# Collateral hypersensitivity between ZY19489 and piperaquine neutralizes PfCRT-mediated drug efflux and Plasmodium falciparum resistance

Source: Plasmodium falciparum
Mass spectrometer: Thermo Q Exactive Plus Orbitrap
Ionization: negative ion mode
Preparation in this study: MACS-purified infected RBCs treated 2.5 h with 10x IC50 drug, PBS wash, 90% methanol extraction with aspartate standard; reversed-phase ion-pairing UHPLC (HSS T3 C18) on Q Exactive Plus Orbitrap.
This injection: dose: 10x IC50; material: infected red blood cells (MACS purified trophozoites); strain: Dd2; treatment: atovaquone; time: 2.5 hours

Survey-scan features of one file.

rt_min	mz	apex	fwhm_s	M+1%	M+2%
12.42	151.040	8.3e4	6	-	-
12.49	179.015	7.5e4	8	-	-
12.51	246.135	9.1e4	153	-	-
12.56	394.124	9.7e4	6	21	-
12.61	183.028	9.6e4	27	-	-
12.61	179.015	7.6e4	5	-	-
12.61	138.020	7.4e4	6	-	-
12.68	354.129	9.8e4	7	13	-
12.71	152.072	9.7e4	7	-	-
12.72	170.082	1.7e5	208	10	-
12.72	142.051	1.1e5	20	-	-
12.72	207.049	1.0e5	28	-	-
12.72	179.015	7.6e4	7	-	-
12.81	179.015	7.6e4	6	-	-
12.82	183.066	7.3e4	7	-	-
12.84	245.114	2.2e5	7	10	-
12.86	200.166	1.5e5	48	12	-
12.86	115.004	1.5e5	13	-	-
12.87	474.237	1.0e5	7	25	-
12.88	150.024	1.5e5	62	-	-
12.89	191.093	5.4e5	4	-	-
12.89	169.048	4.8e5	50	7	-
12.89	147.047	7.6e4	63	-	-
12.90	168.067	3.9e5	73	10	-
12.90	247.057	2.9e5	6	9	-
12.90	246.171	2.3e5	250	-	-
12.90	173.101	1.1e5	69	-	-
12.90	218.104	9.7e4	23	-	-
12.90	239.034	8.0e4	60	-	-
12.90	304.079	7.2e4	12	-	-
12.93	161.082	1.6e5	10	-	-
12.93	179.015	7.7e4	6	-	-
12.96	151.020	1.9e5	62	-	-
12.96	131.014	7.6e4	62	-	-
12.97	157.087	7.1e5	8	-	-
12.97	318.095	7.6e4	7	-	-
12.98	275.089	6.0e5	7	12	-
12.98	238.038	9.8e4	61	-	-
13.03	159.030	2.5e5	6	6	-
13.05	131.035	2.4e5	11	6	-
13.05	182.046	1.7e5	6	10	-
13.05	221.023	1.3e5	60	-	-
13.05	219.031	8.5e4	59	-	-
13.06	220.027	1.6e5	61	-	-
13.06	195.027	1.6e5	52	-	-
13.06	194.031	1.5e5	52	-	-
13.06	179.015	8.0e4	12	-	-
13.08	262.038	7.8e4	43	-	-
13.09	219.028	9.0e4	49	-	-
13.10	218.031	1.1e5	51	-	-
13.10	243.062	9.4e4	5	-	-
13.10	269.039	6.9e4	4	-	-
13.11	261.073	4.2e5	6	9	-
13.13	196.026	2.0e5	62	-	-
13.13	229.047	1.6e5	6	-	-
13.13	195.030	8.0e4	61	-	-
13.14	177.040	2.0e5	4	-	-
13.15	175.031	1.0e5	5	-	-
13.15	175.019	7.8e4	3	-	-
13.16	155.011	1.2e5	18	-	-
13.17	114.020	8.9e4	9	-	-
13.17	549.105	7.7e4	5	-	-
13.17	273.004	7.3e4	9	-	-
13.17	288.050	7.0e4	8	-	-
13.18	373.062	6.0e5	7	12	-
13.18	158.010	2.2e5	6	-	-
13.18	201.033	2.0e5	6	-	-
13.18	289.050	8.9e4	6	-	-
13.18	154.015	8.8e4	9	-	-
13.18	133.009	8.5e4	62	-	-
13.19	291.042	6.1e5	6	6	9
13.19	290.046	4.5e5	6	5	9
13.19	257.039	3.1e5	8	8	-
13.19	346.126	2.7e5	7	15	-
13.19	197.023	2.0e5	62	-	-
13.19	274.962	1.4e5	6	-	-
13.19	176.033	1.4e5	6	-	-
13.19	289.047	8.6e4	8	-	-
13.20	189.077	1.4e5	14	-	-
13.20	187.061	9.9e4	11	-	-
13.21	151.023	1.0e5	143	-	-
13.22	157.087	7.0e5	14	-	-
13.22	234.135	9.8e4	86	-	-
13.27	504.211	8.3e4	6	26	-
13.29	385.017	8.7e4	5	-	-
13.29	174.114	7.7e4	208	-	-
13.30	360.142	7.1e4	6	-	-
13.31	157.087	7.1e5	7	-	-
13.31	202.109	1.1e5	18	-	-
13.31	147.066	1.0e5	20	-	-
13.32	258.208	1.1e5	23	20	-
13.33	290.035	1.4e5	10	-	-
13.33	291.032	1.3e5	10	-	-
13.35	159.011	6.8e5	4	5	-
13.35	158.014	1.7e5	10	-	-
13.36	249.020	6.9e5	7	5	9
13.36	231.032	7.9e4	8	-	-
13.37	274.026	6.6e5	4	10	35
13.37	289.018	2.4e5	4	10	-
13.38	215.018	1.7e5	5	15	55
13.38	411.128	9.2e4	6	-	-
13.40	133.017	1.5e5	8	11	-
13.41	159.011	6.5e5	5	-	-
13.41	181.013	2.2e5	7	-	-
13.41	160.010	1.2e5	10	-	-
13.42	161.006	4.3e5	9	5	-
13.42	223.024	1.8e5	9	-	-
13.42	289.038	1.4e5	4	-	-
13.42	222.028	8.9e4	8	-	-
13.43	203.018	3.7e5	10	4	14
13.43	202.021	2.0e5	10	-	-
13.43	245.032	1.9e5	10	-	-
13.44	260.044	1.8e5	5	-	-
13.44	129.020	9.9e4	6	-	-
13.45	613.151	3.0e5	7	-	-
13.45	261.040	2.4e5	5	-	-
13.45	173.026	1.2e5	6	-	-
13.45	928.213	7.8e4	6	59	-
13.45	302.100	7.5e4	5	-	-
13.48	917.222	2.8e5	5	83	-
13.48	306.077	1.0e5	7	-	-
13.49	633.127	5.7e5	9	21	7
13.49	145.051	4.9e5	7	6	-
13.49	218.065	1.3e5	10	-	-
13.49	306.067	1.3e5	7	22	-
13.50	112.041	1.9e5	10	-	-
13.52	228.197	3.3e5	26	14	-
13.53	554.124	4.4e5	7	19	8
13.56	338.067	4.9e5	6	11	4
13.56	131.035	3.9e5	7	6	-
13.56	117.056	3.2e5	22	6	-
13.56	174.041	9.5e4	6	-	-
13.57	145.087	6.4e5	34	8	-
13.57	172.098	6.3e5	31	-	-
13.57	219.087	2.4e5	33	-	-
13.58	154.087	3.3e5	24	9	-
13.58	171.066	2.2e5	10	8	-
13.58	378.098	9.5e4	5	-	-
13.61	275.089	3.8e5	6	10	-
13.61	354.062	2.5e5	6	10	-
13.62	191.093	6.5e5	5	-	-
13.62	259.130	2.7e5	6	10	-
13.62	474.185	8.8e4	6	20	-
13.63	188.057	3.1e5	5	7	-
13.63	231.062	2.2e5	6	11	-
13.63	417.200	1.6e5	6	18	-
13.63	245.078	1.2e5	6	-	-
13.63	179.015	8.2e4	3	-	-
13.66	174.957	5.3e5	20	-	-
13.67	112.986	2.8e5	11	-	-
13.70	218.104	8.6e4	4	-	-
13.71	188.093	1.1e5	13	-	-
13.73	364.083	9.1e4	6	-	-
13.74	161.046	4.6e5	8	7	-
13.74	242.213	8.6e4	21	15	-
13.75	153.056	7.7e4	25	-	-
13.76	376.137	2.3e5	6	13	-
13.76	166.996	2.2e5	6	-	-
13.76	313.018	1.2e5	4	-	-
13.76	293.047	7.7e4	5	-	-
13.78	261.020	2.6e5	5	-	-
13.78	260.024	2.1e5	5	-	-
13.78	373.173	1.2e5	6	-	-
13.78	259.025	1.0e5	6	-	-
13.78	258.028	8.7e4	6	-	-
13.78	211.023	8.5e4	4	-	-
13.78	191.017	7.1e4	5	-	-
13.79	218.067	8.0e4	6	-	-
13.80	190.055	8.6e4	6	-	-
13.80	197.082	8.4e4	10	-	-
13.84	161.082	6.5e5	7	8	-
13.84	254.104	7.4e4	7	-	-
13.84	305.103	7.4e4	9	-	-
13.86	217.003	6.7e5	21	-	-
13.86	130.051	2.8e5	11	7	-
13.86	202.988	1.2e5	26	-	-
13.86	219.124	7.5e4	43	-	-
13.87	174.085	8.3e4	14	-	-
13.88	222.114	7.0e4	9	-	-
13.90	158.082	1.3e5	17	-	-
13.90	473.135	7.2e4	6	-	-
13.92	262.038	1.3e5	12	-	-
13.92	151.023	8.8e4	33	-	-
13.92	263.035	8.0e4	12	-	-
13.93	220.027	2.0e5	14	-	-
13.93	218.031	1.6e5	14	-	-
13.93	221.023	1.5e5	15	15	-
13.93	150.024	1.4e5	16	-	-
13.93	238.038	1.1e5	14	-	-
13.93	219.031	9.5e4	13	-	-
13.93	175.061	8.9e4	11	-	-
13.93	239.034	8.9e4	14	-	-
13.93	261.042	7.8e4	13	-	-
13.94	604.071	6.6e5	6	16	-
13.94	232.156	4.0e5	25	-	-
13.94	587.030	2.4e5	6	19	-
13.94	151.020	2.0e5	15	-	-
13.94	197.023	1.7e5	15	-	-
13.94	196.026	1.7e5	30	-	-
13.94	194.030	1.5e5	14	-	-
13.94	217.035	7.9e4	14	-	-
13.95	195.027	1.5e5	14	-	-
13.95	179.015	9.3e4	12	-	-
13.96	402.011	3.6e5	6	9	-
13.96	443.125	1.1e5	6	-	-
13.97	131.014	8.2e4	16	-	-
13.98	628.057	1.6e5	5	17	-
13.98	219.028	1.2e5	14	16	-
13.98	160.936	9.5e4	15	-	-
14.00	156.946	7.2e5	4	-	-
14.01	382.101	3.2e5	5	16	-
14.02	153.016	4.3e5	14	-	-
14.02	152.019	3.0e5	14	-	-
14.02	297.135	2.5e5	5	15	-
14.02	265.083	1.8e5	5	11	-
14.02	357.156	1.7e5	6	18	-
14.02	286.166	1.4e5	35	-	-
14.02	242.176	1.1e5	15	-	-
14.02	273.002	1.0e5	5	-	-
14.02	133.009	7.4e4	17	-	-
14.03	147.030	5.3e5	5	-	-
14.03	782.040	1.6e5	5	18	-
14.03	186.077	9.5e4	6	-	-
14.03	386.017	8.3e4	4	-	-
14.03	741.013	8.3e4	9	27	-
14.03	558.065	7.5e4	4	-	-
14.04	200.953	6.9e5	2	-	-
14.04	450.982	7.7e4	5	-	-
14.06	214.969	4.3e5	2	-	-
14.06	115.004	3.2e5	5	-	-
14.06	177.040	2.1e5	5	-	-
14.06	564.832	9.3e4	15	-	-
14.06	246.956	9.0e4	4	-	-
14.06	259.057	7.9e4	4	-	-
14.06	199.007	7.8e4	8	-	-
14.06	110.976	7.4e4	13	-	-
14.07	548.867	4.7e5	17	-	-
14.07	199.957	3.5e5	11	-	-
14.07	127.575	3.4e5	3	-	-
14.07	254.104	2.7e5	7	17	-
14.07	270.171	2.7e5	8	18	-
14.07	274.882	2.5e5	7	-	-
14.07	290.968	2.0e5	5	-	-
14.07	202.949	1.9e5	8	-	-
14.07	210.041	1.7e5	5	-	-
14.07	189.041	1.6e5	4	-	-
14.07	417.163	1.6e5	6	-	-
14.07	209.013	1.4e5	5	-	-
14.07	305.069	1.3e5	7	-	-
14.07	168.981	1.2e5	7	-	-
14.07	117.019	1.1e5	5	-	-
14.07	191.056	1.0e5	8	-	-
14.07	224.024	9.7e4	3	-	-
14.07	273.073	8.7e4	4	-	-
14.07	159.030	7.6e4	10	-	-
14.07	593.127	7.6e4	6	-	-
14.08	690.918	3.6e5	7	-	-
14.08	350.909	3.0e5	9	-	-
14.08	526.862	1.2e5	3	-	-
14.08	801.823	1.2e5	6	-	-
14.08	158.950	1.1e5	11	-	-
14.08	466.932	9.7e4	6	-	-
14.08	156.942	8.4e4	8	-	-
14.08	350.990	7.4e4	8	-	-
14.08	285.019	7.2e4	6	-	-
14.08	889.805	7.2e4	8	-	-
14.08	703.351	7.0e4	6	-	-
14.09	388.868	1.0e5	18	-	-
14.10	795.848	7.9e4	3	-	-
14.10	224.998	7.8e4	6	-	-
14.11	726.808	6.4e5	6	-	-
14.11	790.832	4.8e5	6	12	-
14.11	357.910	4.3e5	6	-	-
14.11	127.575	4.0e5	6	-	-
14.11	209.986	3.7e5	6	-	-
14.11	614.867	3.4e5	6	-	-
14.11	626.846	2.7e5	4	-	-
14.11	827.376	2.6e5	6	-	-
14.11	211.981	1.8e5	6	-	-
14.11	915.358	1.7e5	6	-	-
14.11	368.936	1.7e5	7	-	-
14.11	378.965	1.5e5	5	-	-
14.11	966.796	1.5e5	4	-	-
14.11	902.772	1.4e5	6	-	-
14.11	713.841	1.3e5	10	-	-
14.11	213.972	1.2e5	8	-	-
14.11	174.627	1.0e5	8	-	-
14.11	866.882	9.7e4	6	-	-
14.11	641.323	8.7e4	6	-	-
14.11	651.412	7.4e4	8	-	-
14.11	553.341	7.3e4	9	-	-
14.11	465.359	7.3e4	9	-	-
14.12	538.864	2.6e5	6	14	-
14.12	724.832	1.8e5	14	-	-
14.12	712.879	1.8e5	6	-	-
14.12	951.903	9.9e4	6	-	-
14.12	544.964	8.6e4	6	-	-
14.13	534.871	5.5e5	9	-	-
14.13	579.797	2.8e5	12	-	-
14.13	739.394	1.8e5	6	-	-
14.13	533.874	1.4e5	10	-	-
14.13	308.979	9.8e4	6	-	-
14.13	244.010	6.9e4	5	-	-
14.14	174.981	2.1e5	5	-	-
14.14	710.835	2.0e5	10	-	-
14.14	450.882	1.9e5	5	-	-
14.14	186.990	1.9e5	7	-	-
14.14	368.999	1.5e5	7	-	-
14.14	714.829	1.5e5	5	-	-
14.14	755.761	1.5e5	9	-	-
14.14	282.953	1.1e5	9	-	-
14.14	802.810	9.5e4	6	-	-
14.14	625.858	8.4e4	9	-	-
14.14	462.861	8.0e4	5	-	-
14.14	477.338	7.4e4	7	-	-
14.15	174.961	5.4e5	9	-	-
14.15	174.941	3.1e5	3	-	-
14.15	166.015	9.3e4	6	-	-
14.16	174.974	3.5e5	6	-	-
14.16	174.935	1.6e5	7	-	-
14.18	189.077	4.7e5	8	-	-
14.18	264.952	2.0e5	8	-	-
14.18	132.995	1.1e5	9	-	-
14.19	174.953	6.7e5	6	-	-
14.19	663.087	1.9e5	6	27	-
14.19	198.077	1.5e5	8	-	-
14.19	839.052	1.1e5	6	27	-
14.21	403.833	6.5e5	26	-	-
14.21	174.961	3.6e5	2	-	-
14.21	918.034	2.5e5	6	26	-
14.21	187.061	1.5e5	22	-	-
14.21	302.045	1.5e5	5	-	-
14.21	588.075	8.9e4	6	-	-
14.22	742.069	7.2e5	6	23	6
14.22	159.066	3.4e5	19	-	-
14.22	270.135	8.0e4	8	-	-
14.23	246.062	6.2e5	6	10	-
14.23	372.903	5.3e5	18	-	-
14.24	174.973	2.3e5	11	-	-
14.25	174.972	1.7e5	5	-	-
14.25	166.975	1.4e5	6	-	-
14.25	284.223	1.3e5	9	17	-
14.26	136.077	2.2e5	18	-	-
14.26	578.960	2.0e5	6	-	-
14.26	139.040	1.6e5	6	-	-
14.27	320.979	6.6e5	5	6	-
14.27	196.939	6.2e5	67	-	-
14.27	442.018	3.9e5	5	9	-
14.27	496.943	2.5e5	5	-	-
14.27	617.982	1.2e5	5	-	-
14.27	250.973	7.3e4	5	-	-
14.28	275.018	2.8e5	5	-	-
14.29	188.093	1.4e5	8	-	-
14.29	130.051	1.3e5	11	-	-
14.30	232.046	1.6e5	5	-	-
14.30	130.944	1.1e5	42	-	-
14.30	192.023	9.9e4	14	18	-
14.30	172.062	9.6e4	8	-	-
14.31	174.941	1.7e5	4	-	-
14.31	282.953	1.4e5	7	-	-
14.32	266.958	1.5e5	5	-	-
14.32	168.991	1.5e5	5	-	-
14.34	624.853	2.3e5	7	-	-
14.34	248.024	1.4e5	5	-	-
14.34	219.087	1.3e5	3	-	-
14.35	140.967	2.7e5	6	-	-
14.35	177.040	2.2e5	8	-	-
14.35	184.974	1.5e5	7	-	-
14.35	195.927	1.4e5	7	-	-
14.35	142.963	1.1e5	7	-	-
14.35	216.909	9.3e4	5	-	-
14.35	176.917	9.2e4	6	-	-
14.35	139.971	7.7e4	6	-	-
14.35	183.978	7.0e4	7	-	-
14.36	370.892	2.9e5	5	-	-
14.36	294.906	2.2e5	8	-	-
14.36	131.994	1.9e5	6	-	-
14.36	204.994	9.8e4	8	-	-
14.36	174.932	8.9e4	8	-	-
14.36	202.002	7.8e4	15	-	-
14.36	546.856	7.7e4	5	-	-
14.36	392.874	7.1e4	5	-	-
14.37	470.870	1.3e5	8	-	-
14.37	202.999	9.9e4	25	-	-
14.38	302.045	1.3e5	5	-	-
14.38	284.114	9.9e4	6	-	-
14.39	174.940	1.7e5	4	-	-
14.39	174.974	9.3e4	4	-	-
14.39	558.065	7.6e4	7	-	-
14.40	199.061	2.2e5	7	10	-
14.40	344.030	1.1e5	5	-	-
14.40	166.966	9.4e4	5	-	-
14.41	194.997	7.2e4	5	-	-
14.42	176.936	3.2e5	7	-	-
14.42	160.936	8.0e4	29	-	-
14.44	338.989	4.3e5	8	-	-
14.44	396.038	1.6e5	5	-	-
14.44	352.900	1.1e5	6	-	-
14.45	440.133	2.7e5	6	18	-
14.45	474.034	2.3e5	5	13	-
